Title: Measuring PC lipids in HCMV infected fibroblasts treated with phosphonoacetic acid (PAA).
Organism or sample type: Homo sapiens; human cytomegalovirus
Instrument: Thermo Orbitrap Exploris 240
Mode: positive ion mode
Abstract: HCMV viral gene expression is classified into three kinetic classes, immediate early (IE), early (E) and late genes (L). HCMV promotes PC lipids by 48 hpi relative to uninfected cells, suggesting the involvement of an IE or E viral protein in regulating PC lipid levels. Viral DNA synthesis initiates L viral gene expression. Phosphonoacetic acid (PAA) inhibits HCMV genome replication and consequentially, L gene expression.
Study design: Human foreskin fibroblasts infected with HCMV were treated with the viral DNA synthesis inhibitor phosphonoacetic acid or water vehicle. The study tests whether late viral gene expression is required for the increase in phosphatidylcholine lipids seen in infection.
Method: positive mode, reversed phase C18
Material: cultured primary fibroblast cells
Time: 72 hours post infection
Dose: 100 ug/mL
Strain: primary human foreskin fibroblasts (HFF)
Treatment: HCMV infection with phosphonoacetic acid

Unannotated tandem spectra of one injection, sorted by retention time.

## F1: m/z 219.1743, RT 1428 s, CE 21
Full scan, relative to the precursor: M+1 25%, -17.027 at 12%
219.174 [100], 203.085 [39], 186.066 [5]

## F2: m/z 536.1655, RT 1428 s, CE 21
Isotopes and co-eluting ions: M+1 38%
536.164 [100], 415.037 [57], 299.062 [52], 281.052 [36], 88.040 [26], 460.362 [24], 292.260 [24], 74.875 [23]

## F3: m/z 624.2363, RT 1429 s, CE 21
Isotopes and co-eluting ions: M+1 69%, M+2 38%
624.236 [100], 239.095 [69], 369.122 [62], 295.104 [51], 108.111 [36], 178.909 [33], 387.913 [31], 607.210 [31], 348.679 [30], 124.885 [30], 488.975 [30], 78.930 [29], 189.976 [28], 121.047 [28]

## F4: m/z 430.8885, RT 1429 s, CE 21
203.085 [100], 158.964 [60], 98.984 [42], 208.953 [38], 430.886 [25], 221.129 [17], 132.861 [15], 74.031 [14], 311.035 [14], 257.109 [14], 173.019 [14], 132.874 [13]

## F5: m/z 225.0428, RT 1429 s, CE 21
100.112 [100], 102.128 [41], 85.036 [30]

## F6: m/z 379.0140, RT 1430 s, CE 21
271.083 [100], 95.945 [88], 337.975 [80], 128.975 [78], 139.955 [78], 238.993 [76], 61.073 [76], 211.171 [73], 107.868 [71], 57.059 [69], 55.898 [69], 51.025 [67]

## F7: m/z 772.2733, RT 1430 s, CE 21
772.278 [100], 310.463 [41], 610.365 [39], 101.085 [33], 101.185 [32]

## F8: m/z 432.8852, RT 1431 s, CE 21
203.085 [100], 98.984 [38], 432.885 [27], 89.771 [26], 309.469 [23], 53.468 [23], 98.690 [22], 66.669 [21], 65.556 [20], 61.542 [20], 78.371 [18]

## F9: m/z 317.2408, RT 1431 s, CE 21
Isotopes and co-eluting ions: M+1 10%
102.128 [100], 123.073 [26], 206.086 [24], 127.868 [21]

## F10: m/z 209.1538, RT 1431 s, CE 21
203.085 [100], 209.154 [85], 149.023 [24], 60.028 [15], 53.071 [15], 163.979 [14]

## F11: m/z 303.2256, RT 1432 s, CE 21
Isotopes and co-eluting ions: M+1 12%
102.128 [100], 270.306 [37], 188.194 [32], 149.011 [31], 128.073 [29], 191.831 [27]

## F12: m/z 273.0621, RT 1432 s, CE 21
203.085 [100], 113.002 [20], 236.860 [18]

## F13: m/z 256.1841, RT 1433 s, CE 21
256.184 [100], 194.010 [14], 202.065 [2], 202.068 [1]

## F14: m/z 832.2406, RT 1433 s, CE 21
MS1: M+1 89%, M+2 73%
832.240 [100], 355.070 [57], 221.085 [19], 299.061 [13], 415.036 [10], 281.051 [10], 359.028 [9], 239.095 [9], 429.091 [6], 625.340 [5], 225.042 [5], 149.045 [5], 189.228 [5]

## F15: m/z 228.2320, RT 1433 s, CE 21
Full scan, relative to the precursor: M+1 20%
228.232 [100], 202.077 [29], 178.821 [7], 99.011 [6], 203.082 [6], 117.943 [6], 129.123 [5]

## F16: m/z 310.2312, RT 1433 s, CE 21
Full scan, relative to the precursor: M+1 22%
310.231 [100], 202.078 [81], 207.186 [38], 125.108 [15], 151.136 [15], 52.014 [15], 220.774 [14], 58.006 [14], 121.922 [13], 117.017 [13]

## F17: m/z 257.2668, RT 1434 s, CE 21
257.267 [100], 202.078 [34], 195.013 [12], 81.953 [8], 83.033 [7], 245.110 [7]

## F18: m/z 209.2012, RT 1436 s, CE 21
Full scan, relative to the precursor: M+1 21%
209.201 [100], 205.809 [2], 64.989 [2], 143.165 [2]

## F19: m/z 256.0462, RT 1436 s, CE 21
256.046 [100], 194.009 [64], 188.839 [8], 116.888 [8], 216.124 [7]

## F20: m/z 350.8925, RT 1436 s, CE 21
309.943 [100], 302.188 [68], 176.796 [68], 308.936 [63], 93.032 [55], 169.002 [53]

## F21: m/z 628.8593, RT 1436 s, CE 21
220.934 [100], 358.422 [87], 471.705 [86], 112.108 [71]

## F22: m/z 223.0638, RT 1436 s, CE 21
223.063 [100], 149.024 [31], 200.845 [17], 205.195 [15], 63.927 [15], 191.169 [14], 116.874 [14], 112.858 [13]

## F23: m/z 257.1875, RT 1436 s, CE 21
257.187 [100], 115.920 [8]

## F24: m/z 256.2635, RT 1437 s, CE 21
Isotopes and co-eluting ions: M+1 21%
256.263 [100], 194.009 [13], 58.043 [1], 195.012 [1]

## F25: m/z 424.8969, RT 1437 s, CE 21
158.964 [100], 424.897 [54], 288.922 [34], 129.157 [19]

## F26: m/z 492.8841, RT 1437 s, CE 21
102.128 [100], 158.964 [69], 492.885 [27], 64.977 [25], 158.956 [19], 273.051 [18], 268.885 [17], 260.159 [16]

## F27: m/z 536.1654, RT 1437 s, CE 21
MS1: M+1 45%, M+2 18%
536.163 [100], 299.062 [73], 454.262 [41], 196.939 [40], 281.051 [38], 76.891 [37], 65.044 [37], 273.768 [36], 110.034 [34]

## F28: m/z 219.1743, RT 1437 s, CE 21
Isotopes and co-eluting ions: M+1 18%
219.174 [100], 107.053 [5]

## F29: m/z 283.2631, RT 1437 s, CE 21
203.085 [100], 283.263 [18], 162.161 [8], 186.973 [7], 59.060 [7], 158.112 [7], 180.176 [7], 51.075 [7]

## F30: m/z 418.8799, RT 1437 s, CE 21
203.085 [100], 119.038 [8], 177.042 [8], 375.240 [7], 214.887 [7], 349.421 [6]

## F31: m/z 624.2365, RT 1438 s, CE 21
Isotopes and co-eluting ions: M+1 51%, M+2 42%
203.085 [100], 624.235 [34], 221.085 [25], 295.103 [16], 369.121 [16], 72.880 [12], 519.911 [11], 239.095 [11], 243.879 [10], 271.739 [10], 113.964 [9], 163.858 [9]

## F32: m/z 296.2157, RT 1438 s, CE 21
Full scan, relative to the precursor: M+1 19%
296.215 [100], 207.185 [37], 125.107 [25], 90.977 [13], 265.290 [6], 128.947 [6], 245.860 [5], 274.760 [5], 63.019 [5]

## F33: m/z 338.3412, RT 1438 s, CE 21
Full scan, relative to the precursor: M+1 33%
338.342 [100], 54.011 [13], 328.758 [12], 256.263 [12], 125.013 [12]

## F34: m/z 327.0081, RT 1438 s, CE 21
203.086 [100], 222.765 [18], 94.005 [15], 70.962 [15], 112.874 [15], 225.834 [14], 113.120 [14], 183.095 [14], 143.897 [14], 269.994 [14], 84.029 [13], 68.940 [13]

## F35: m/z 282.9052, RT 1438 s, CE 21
282.905 [100], 80.972 [93], 194.909 [83], 107.132 [72], 100.101 [69]

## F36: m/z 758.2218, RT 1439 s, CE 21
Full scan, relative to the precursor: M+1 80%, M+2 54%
758.222 [100], 299.061 [34], 355.070 [16], 359.029 [15], 415.036 [15], 429.088 [14], 281.051 [13], 503.108 [12], 149.045 [8], 239.095 [6], 225.043 [5], 221.085 [5], 341.017 [5], 167.056 [3], 295.103 [3], 153.976 [3], 186.134 [2], 223.065 [2], 721.431 [2], 457.224 [2], 160.097 [2], 373.078 [2]

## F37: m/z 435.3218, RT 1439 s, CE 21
160.939 [100], 119.925 [100], 254.213 [93], 254.194 [85]

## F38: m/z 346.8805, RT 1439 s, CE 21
80.948 [100], 151.399 [90], 134.559 [82], 59.983 [79], 79.551 [78], 112.722 [74], 69.722 [73], 299.340 [73], 191.450 [69]

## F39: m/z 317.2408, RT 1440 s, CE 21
203.085 [100], 102.128 [65], 313.177 [17], 145.976 [17], 65.908 [17], 67.052 [17], 149.901 [17], 87.087 [17]

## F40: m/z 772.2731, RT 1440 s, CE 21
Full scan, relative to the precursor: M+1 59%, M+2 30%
772.272 [100], 126.997 [98], 553.904 [97], 405.384 [88], 646.802 [87], 383.812 [86], 238.163 [85], 282.191 [84], 97.108 [83], 89.890 [80], 137.864 [74]

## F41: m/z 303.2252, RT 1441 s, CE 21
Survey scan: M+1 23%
102.128 [100], 108.048 [35], 188.222 [33], 77.018 [31]

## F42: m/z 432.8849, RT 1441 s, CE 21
203.086 [100], 432.887 [31], 98.984 [28], 386.770 [18], 138.113 [17], 320.264 [15], 275.819 [15], 182.171 [14]

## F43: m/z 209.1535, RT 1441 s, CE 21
209.154 [100], 149.023 [29], 69.982 [21], 160.805 [19], 79.932 [17]

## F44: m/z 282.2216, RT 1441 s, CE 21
282.222 [100], 90.977 [36], 211.264 [24], 167.046 [22], 216.147 [20], 97.043 [19], 52.896 [19], 224.995 [19]

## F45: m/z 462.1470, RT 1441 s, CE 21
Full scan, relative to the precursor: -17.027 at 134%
203.086 [100], 309.855 [22], 412.662 [20], 221.237 [19]

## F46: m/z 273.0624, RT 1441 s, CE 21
90.102 [100], 84.997 [94]

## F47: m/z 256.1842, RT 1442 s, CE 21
256.184 [100], 194.009 [14], 102.105 [1], 64.896 [1]

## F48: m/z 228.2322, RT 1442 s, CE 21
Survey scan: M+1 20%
228.232 [100], 203.085 [23], 222.896 [5], 145.045 [5], 80.105 [4], 74.081 [4]

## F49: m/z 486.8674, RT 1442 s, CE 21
486.862 [100], 66.996 [67], 350.893 [66], 92.120 [62], 282.873 [62], 321.259 [62], 56.083 [60], 155.160 [56]

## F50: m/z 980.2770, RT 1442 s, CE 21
203.085 [100], 980.281 [49], 508.058 [21], 831.022 [19], 116.853 [17]

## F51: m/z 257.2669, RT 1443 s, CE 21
257.267 [100], 195.013 [8], 184.936 [8]

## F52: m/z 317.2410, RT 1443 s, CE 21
62.443 [100], 162.883 [92], 84.441 [91], 107.022 [89], 78.749 [88], 65.602 [86], 75.158 [86], 62.490 [85]

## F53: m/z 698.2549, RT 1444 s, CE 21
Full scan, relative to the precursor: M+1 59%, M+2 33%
698.255 [100], 203.085 [86], 221.085 [43], 239.095 [42], 225.043 [25], 295.103 [22], 281.052 [19], 145.143 [16], 477.305 [15], 299.063 [14], 645.941 [13], 138.915 [13]

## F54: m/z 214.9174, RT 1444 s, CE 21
154.159 [100], 74.097 [81], 103.098 [54], 87.062 [53]

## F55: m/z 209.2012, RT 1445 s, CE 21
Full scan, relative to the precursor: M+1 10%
209.201 [100], 149.024 [3], 83.013 [2], 164.006 [2], 59.035 [2], 197.898 [1]

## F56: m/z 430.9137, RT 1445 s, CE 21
158.964 [100], 98.984 [79]

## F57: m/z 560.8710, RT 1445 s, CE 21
416.825 [100], 365.125 [88], 300.802 [79], 68.093 [78], 340.301 [78]

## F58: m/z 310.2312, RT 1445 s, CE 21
310.231 [100], 207.185 [35], 125.107 [25], 123.155 [13]

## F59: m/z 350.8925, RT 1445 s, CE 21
350.892 [100], 81.973 [56], 320.766 [54], 84.918 [51], 82.049 [51], 60.086 [48], 215.005 [46]

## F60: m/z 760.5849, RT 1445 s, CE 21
184.073 [100], 760.582 [67], 299.063 [56], 301.059 [32], 281.051 [30], 415.036 [26], 149.045 [23], 300.063 [23], 431.085 [20], 505.106 [20], 357.068 [18], 361.026 [18], 417.036 [18], 504.107 [14], 280.869 [14], 359.029 [14], 221.085 [12], 240.148 [11], 346.975 [11], 200.087 [10], 409.720 [10]

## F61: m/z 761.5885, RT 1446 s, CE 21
202.078 [100], 184.073 [99], 299.061 [38], 761.585 [31], 281.051 [31], 203.085 [24], 300.062 [23], 230.282 [22], 354.192 [22], 325.030 [20], 476.364 [19], 361.027 [18], 114.094 [18]

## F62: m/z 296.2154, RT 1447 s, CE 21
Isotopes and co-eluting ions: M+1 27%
296.215 [100], 207.186 [53], 202.078 [23], 125.107 [18], 90.977 [9], 90.966 [6], 142.018 [6]

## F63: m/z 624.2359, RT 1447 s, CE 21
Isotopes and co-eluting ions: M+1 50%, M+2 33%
202.078 [100], 624.236 [60], 239.095 [38], 203.082 [23], 369.121 [20], 142.989 [19], 225.043 [19], 432.695 [18], 431.870 [18], 149.044 [16], 300.918 [16], 295.103 [16], 137.073 [15]
